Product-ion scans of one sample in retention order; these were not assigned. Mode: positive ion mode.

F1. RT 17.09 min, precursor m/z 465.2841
193.1107 40
237.1164 56
255.1115 39
353.2269 148
363.1056 33
391.2450 134
409.2315 70
419.2809 59
437.2805 999
447.2716 185

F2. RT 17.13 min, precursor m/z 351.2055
233.1505 10
245.1511 15
269.1275 14
281.1274 123
315.2287 286
333.2181 9
334.2817 10
351.2051 999

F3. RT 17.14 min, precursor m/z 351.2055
227.1340 77
253.1298 70
281.0984 522
295.1153 215
305.1967 75
309.2010 65
315.2297 999
323.2004 66
333.2508 940
334.2636 546

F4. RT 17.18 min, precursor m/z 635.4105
296.1620 487
340.2075 419
396.2760 268
427.3145 303
441.3362 366
471.3383 640
484.3649 999
544.3976 334
559.3245 301
618.4221 268

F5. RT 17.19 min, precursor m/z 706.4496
184.0203 179
235.0708 61
305.2328 85
615.4136 50
633.4461 84
637.4722 108
655.4272 94
671.4480 199
688.5223 98
689.4841 999

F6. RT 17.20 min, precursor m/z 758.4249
184.0016 329
289.1455 41
493.2651 999
529.4617 32
573.3070 115
617.6334 31
643.3350 36
740.6027 126
741.4084 943

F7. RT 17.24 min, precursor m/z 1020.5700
493.3259 300
494.2833 375
549.3173 218
550.3552 340
551.3531 261
778.4280 529
779.4621 932
834.5071 531
835.4779 999
1003.5493 569

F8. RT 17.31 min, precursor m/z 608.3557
150.9600 219
165.0463 98
209.0693 94
283.0508 268
291.1913 263
327.0761 66
335.2212 119
465.1946 999
552.3466 90
591.3526 404

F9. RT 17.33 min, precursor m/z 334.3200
122.0661 367
123.0865 129
284.3293 72
285.3200 999
286.3209 52
297.3321 34
315.3221 567
316.2851 35

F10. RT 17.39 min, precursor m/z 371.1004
91.0572 207
233.1534 132
270.2778 90
285.0091 397
286.0091 999
287.1635 390
288.1668 106
315.1583 320
315.2314 276
343.2258 420

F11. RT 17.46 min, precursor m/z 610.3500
121.0646 220
147.0802 72
151.0153 229
152.0187 55
153.0124 999
165.0907 258
197.0381 57
209.1169 66
247.2051 195
291.2311 275

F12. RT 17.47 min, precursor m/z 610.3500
152.9358 221
165.0377 93
209.0472 91
285.0393 277
291.1930 263
335.2223 124
466.2013 134
467.1906 999
592.3777 90
593.3301 471

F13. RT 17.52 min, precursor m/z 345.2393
233.0677 256
245.1253 999
261.1471 87
289.1388 366
309.2129 66
313.2035 375
315.2060 189
317.1804 73
327.2248 837
328.2469 61

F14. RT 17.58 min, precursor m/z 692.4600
184.0002 318
562.3499 55
563.3021 191
600.3846 89
601.3724 363
618.4304 232
619.3623 999
657.4382 318
674.3979 172
675.4308 567

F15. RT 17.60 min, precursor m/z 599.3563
221.0615 175
305.1469 32
323.1523 43
347.2082 49
395.2496 105
437.2470 364
543.3129 999
581.2875 86
582.3599 41

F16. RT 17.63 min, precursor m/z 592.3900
296.1566 359
297.1493 291
384.2526 188
428.3085 514
440.3480 200
441.3195 999
486.3441 304
516.3624 520
529.3665 221
575.3561 218

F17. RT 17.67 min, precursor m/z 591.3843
239.1346 175
296.1859 520
383.2908 203
427.3102 516
440.3497 999
457.3005 207
485.3663 301
515.3625 484
528.3644 194
574.4536 227

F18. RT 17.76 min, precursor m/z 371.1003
91.0574 149
149.0447 33
266.9981 49
268.9779 77
285.0092 999
299.0615 59
315.1583 40
355.0696 391

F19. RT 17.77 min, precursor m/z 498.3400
104.1068 516
105.1101 166
183.0646 53
184.0730 999
185.0767 425
186.0774 326
239.1282 36
441.2153 79
442.2192 180
480.3330 108

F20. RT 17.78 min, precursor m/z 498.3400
104.0831 85
105.0812 33
184.0378 368
185.0130 133
185.9932 52
441.1998 86
442.2129 39
478.3665 46
479.3626 999
480.3490 940

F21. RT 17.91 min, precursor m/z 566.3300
121.0647 269
147.0802 56
151.0155 139
152.0189 45
153.0124 999
165.0908 240
197.0386 41
209.1169 101
247.2052 152
291.2313 175

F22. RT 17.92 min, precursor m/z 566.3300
152.9279 106
165.0266 33
209.0699 82
285.0607 102
291.1959 54
335.2443 46
422.1823 70
423.1702 999
549.3158 260

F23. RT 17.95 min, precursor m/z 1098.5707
419.2145 111
569.2841 157
703.3571 952
813.5033 58
853.4844 113
947.6247 51
987.5327 999
1080.7839 36
1081.6514 36

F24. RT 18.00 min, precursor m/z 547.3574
378.2079 279
383.2607 321
396.2783 452
399.2464 142
413.2671 184
424.3122 182
441.3474 752
471.3167 999
484.3267 316
530.3879 253

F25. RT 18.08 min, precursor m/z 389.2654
129.0229 286
315.1960 999
319.1305 93
333.1204 157
343.1748 97

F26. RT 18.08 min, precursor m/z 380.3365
219.1735 65
220.1772 125
281.1274 400
315.2287 264
316.2320 249
343.2234 864
344.2265 999
345.2385 115
352.2086 114
353.2014 103

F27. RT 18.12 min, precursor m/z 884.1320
339.9724 142
510.1017 999
528.0804 95
867.0066 106

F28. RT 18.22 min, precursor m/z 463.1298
196.9443 440
381.2443 259
389.1951 627
407.2001 893
417.2555 440
427.2818 308
431.2987 400
435.3167 361
445.3224 999
446.2854 286

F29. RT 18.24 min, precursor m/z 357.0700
91.0574 211
93.0542 36
268.9818 34
268.9913 35
270.9750 78
285.0092 385
286.0093 454
287.0063 999
341.0362 36
357.0669 906

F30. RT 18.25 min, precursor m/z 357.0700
266.9619 306
267.9612 452
268.9575 999
271.0062 60
286.9959 145
300.2339 52
301.1215 138
338.2340 78
339.2360 283
341.0283 101

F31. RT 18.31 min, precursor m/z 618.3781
291.1880 59
433.1893 75
475.3182 87
477.3820 51
531.2949 352
582.2517 61
583.3389 55
588.4839 75
600.3351 345
601.4152 999

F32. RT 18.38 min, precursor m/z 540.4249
225.0898 101
270.2498 55
281.1334 259
358.2027 249
484.2879 32
496.4771 45
522.4269 999
523.4195 314
540.4312 722

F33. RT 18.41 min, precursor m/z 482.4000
133.0858 999
177.1120 287
195.1225 87
239.1485 88
283.1750 513
339.2890 37
341.2948 142

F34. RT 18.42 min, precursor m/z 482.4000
283.1514 609
341.2903 123
464.5132 48
465.3857 999

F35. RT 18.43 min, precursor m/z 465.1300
133.0851 41
171.1377 999
172.1410 595
353.2024 131
367.2008 45
391.1754 197
395.1942 115
419.2665 155
429.2948 118
437.2726 46

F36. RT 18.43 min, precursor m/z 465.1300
171.0705 999
172.0820 515
271.2702 159
283.1356 380
391.1836 305
395.1761 115
409.1809 302
419.3376 121
447.3163 544
448.2989 858

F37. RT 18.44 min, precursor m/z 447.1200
317.2078 114
333.2394 257
335.1764 726
346.2427 292
347.2220 208
347.2456 188
361.0252 123
390.2310 193
391.2382 999
417.2961 117

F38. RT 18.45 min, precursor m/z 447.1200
335.1801 135
347.2350 122
387.1821 164
391.2384 999
411.2626 138
417.3038 151
428.3034 67
429.2888 196
430.4447 68
431.1143 584

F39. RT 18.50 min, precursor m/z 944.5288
549.3021 848
703.4005 542
748.5449 162
793.5050 489
833.5922 806
871.6022 154
908.6143 191
909.4995 207
926.5258 999
927.4937 624

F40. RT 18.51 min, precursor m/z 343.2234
233.2141 68
259.2337 86
286.1697 96
287.1321 380
297.1763 115
307.2076 151
315.2190 703
324.2572 89
325.2058 999
327.0626 110

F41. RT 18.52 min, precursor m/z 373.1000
91.0574 173
270.9747 70
283.0476 40
285.0095 261
286.0089 170
287.0063 999
301.0605 69
316.1636 83
317.1693 40
357.0668 540

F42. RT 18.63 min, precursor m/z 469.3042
333.2393 122
363.2497 38
433.3274 999
469.3038 102

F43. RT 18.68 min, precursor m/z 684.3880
183.9958 105
419.2223 62
429.0780 111
493.3190 39
573.3348 179
667.2868 999
668.0189 38

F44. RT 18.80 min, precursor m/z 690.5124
121.0645 147
133.0857 999
147.0798 93
165.0907 231
177.1122 251
184.0729 492
209.1165 97
247.2051 414
291.2312 823
335.2550 86

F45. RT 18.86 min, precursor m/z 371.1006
91.0573 145
149.0461 30
268.9781 67
285.0090 999
299.0591 45
355.0686 409

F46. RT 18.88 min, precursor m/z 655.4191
184.0475 176
259.1454 181
298.2783 131
324.2486 35
581.4496 121
599.3195 489
600.4639 39
625.6187 59
637.4034 999
638.1679 267

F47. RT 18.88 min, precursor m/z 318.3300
106.0862 388
107.0894 140
108.0902 38
299.3135 15
318.3269 999

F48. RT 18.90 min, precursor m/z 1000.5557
265.1394 92
457.2466 75
475.2941 191
549.3090 999
569.3176 110
741.3907 495
759.4030 743
793.4843 161
833.5057 487
965.5626 275

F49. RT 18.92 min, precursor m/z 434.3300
263.1613 39
333.2393 624
334.2424 375
363.2496 104
364.2528 66
403.3171 41
404.3197 45
415.3174 36
416.3201 40
434.3312 999

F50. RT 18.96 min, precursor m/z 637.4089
188.0422 32
203.0724 94
259.1524 999
581.3666 176

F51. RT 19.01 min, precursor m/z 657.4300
299.2803 66
357.1699 60
597.2564 79
599.2698 78
601.4603 121
611.4807 105
627.5250 140
639.3698 999
640.2832 420
641.2938 64

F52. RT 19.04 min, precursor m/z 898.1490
339.9499 129
524.0841 999
542.0731 112
881.0555 107

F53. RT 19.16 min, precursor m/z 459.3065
290.1707 256
311.1586 259
325.1768 361
339.1999 243
366.2533 340
383.2592 999
396.2367 706
403.1843 416
441.2922 138
442.2795 303

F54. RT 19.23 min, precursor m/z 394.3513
105.8790 861
119.0597 835
133.0664 924
134.1717 863
196.9914 896
308.0095 872
321.8483 928
337.0232 999
349.1668 863
373.2898 877

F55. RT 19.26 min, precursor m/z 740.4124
173.0182 67
475.2076 298
493.2247 43
573.3298 116
599.5713 76
607.2944 52
704.5748 91
705.3879 999
722.4932 92
723.3875 320

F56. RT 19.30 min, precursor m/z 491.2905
165.0908 247
183.1010 381
193.1583 999
221.1529 289
339.2058 202
361.1558 471
379.1664 312
417.2172 354
435.2268 394
491.2893 293

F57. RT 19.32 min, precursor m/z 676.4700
119.0853 316
120.0886 83
133.0643 35
184.0730 999

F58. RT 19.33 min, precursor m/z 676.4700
184.0289 463
546.2932 757
547.3289 660
564.2896 293
585.4039 161
602.4326 540
603.3689 999
641.4800 286
658.3209 174
659.3950 845

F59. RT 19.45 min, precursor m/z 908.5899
560.6685 306
620.4833 264
641.2517 348
648.5692 526
650.6775 386
852.5260 294
873.6940 268
878.4002 266
890.7933 999
891.7151 844

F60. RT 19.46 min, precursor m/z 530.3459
135.0802 533
161.0957 178
163.1114 390
164.1148 384
165.1176 114
173.0956 86
191.1064 496
265.1794 999
367.1999 83
389.3026 150

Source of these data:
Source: Homo sapiens
Mass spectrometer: LTQ Orbitrap Velos
Preparation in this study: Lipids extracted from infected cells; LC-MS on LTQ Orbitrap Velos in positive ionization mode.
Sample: treatment: icSARS-CoV delta ORF6 mutant infection; method: lipidomics, positive ionization, LTQ Orbitrap Velos; material: cells; time: 12 h post-infection; strain: 2B4; dose: MOI 5
Project: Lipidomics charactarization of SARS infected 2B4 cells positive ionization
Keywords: proteomics
